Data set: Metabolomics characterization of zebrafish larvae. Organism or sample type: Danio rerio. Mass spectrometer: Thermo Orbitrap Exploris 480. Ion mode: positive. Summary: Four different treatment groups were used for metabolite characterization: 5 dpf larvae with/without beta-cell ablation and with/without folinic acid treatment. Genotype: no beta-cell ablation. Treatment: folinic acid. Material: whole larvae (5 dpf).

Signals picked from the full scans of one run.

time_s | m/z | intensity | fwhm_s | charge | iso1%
362 | 722.512 | 2.4e5 | 32 | 1 | 64
362 | 89.843 | 1.7e5 | 14 | - | -
362 | 501.359 | 1.6e5 | 39 | 2 | 61
362 | 700.572 | 1.5e5 | 29 | 1 | 53
362 | 346.332 | 1.4e5 | 31 | - | -
362 | 245.095 | 1.4e5 | 15 | - | -
362 | 824.610 | 8.5e4 | 27 | - | -
362 | 201.645 | 7.7e4 | 46 | - | -
362 | 92.622 | 6.6e4 | 17 | - | -
362 | 719.601 | 6.6e4 | 14 | - | -
362 | 731.606 | 1.2e5 | 18 | 1 | 35
362 | 721.587 | 8.9e4 | 9 | 1 | 50
362 | 749.619 | 8.6e4 | 8 | 1 | 34
362 | 84.948 | 8.3e4 | 15 | - | -
364 | 770.569 | 1.2e5 | 50 | - | -
364 | 202.072 | 1.8e5 | 21 | - | -
364 | 690.545 | 6.6e4 | 25 | - | -
366 | 806.648 | 2.0e5 | 45 | - | -
366 | 276.126 | 4.4e5 | 11 | 1 | 18
366 | 829.555 | 2.4e5 | 25 | - | -
366 | 222.099 | 1.9e5 | 18 | - | -
366 | 225.118 | 9.0e4 | 13 | - | -
367 | 366.176 | 6.9e4 | 5 | - | -
368 | 141.999 | 2.0e5 | 10 | - | -
368 | 734.566 | 1.2e5 | 26 | - | -
369 | 82.053 | 6.2e5 | 16 | - | -
369 | 828.552 | 4.4e5 | 24 | - | -
370 | 160.043 | 1.7e5 | 18 | - | -
370 | 361.140 | 1.2e5 | 5 | - | -
370 | 246.096 | 1.0e5 | 7 | - | -
370 | 169.067 | 1.5e5 | 6 | - | -
370 | 526.153 | 1.1e5 | 4 | - | -
370 | 378.149 | 9.3e4 | 13 | - | -
370 | 90.054 | 6.6e4 | 3 | - | -
371 | 252.128 | 5.7e5 | 3 | - | -
371 | 446.260 | 5.2e5 | 4 | 1 | 21
371 | 178.053 | 4.1e5 | 13 | - | -
371 | 490.286 | 2.9e5 | 4 | 1 | 28
371 | 166.086 | 2.7e5 | 10 | - | -
371 | 363.163 | 2.4e5 | 4 | - | -
